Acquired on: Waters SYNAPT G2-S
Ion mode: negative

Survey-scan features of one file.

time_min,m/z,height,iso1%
3.21,527.042,3.2e2,-
3.21,322.109,3.0e2,-
3.23,359.167,3.5e3,-
3.23,240.122,2.5e3,-
3.23,385.147,2.4e3,-
3.23,375.161,9.8e2,-
3.23,391.135,7.1e2,-
3.23,285.131,3.8e2,-
3.23,305.109,3.4e2,-
3.23,509.217,2.7e2,-
3.23,389.182,2.7e2,-
3.23,427.154,2.5e2,-
3.23,302.047,2.4e2,-
3.25,271.153,3.5e3,16
3.25,333.151,1.1e3,-
3.25,193.034,8.4e2,-
3.25,389.177,7.1e2,-
3.25,213.075,6.8e2,-
3.25,523.137,5.3e2,-
3.25,311.146,3.9e2,-
3.25,280.972,2.5e2,-
3.27,435.218,2.5e3,-
3.27,463.080,1.0e3,-
3.27,829.239,8.2e2,-
3.27,335.166,5.9e2,-
3.28,267.027,3.4e3,18
3.28,238.070,2.1e3,-
3.28,258.132,1.9e3,-
3.28,395.130,7.9e2,-
3.28,405.171,4.5e2,-
3.28,291.177,4.0e2,-
3.28,299.148,3.7e2,-
3.28,325.089,3.6e2,-
3.28,334.130,3.4e2,-
3.28,263.128,2.4e2,-
3.30,359.130,3.7e3,-
3.30,483.026,1.2e3,-
3.30,913.130,1.2e3,-
3.30,508.214,8.7e2,-
3.30,511.048,7.6e2,26
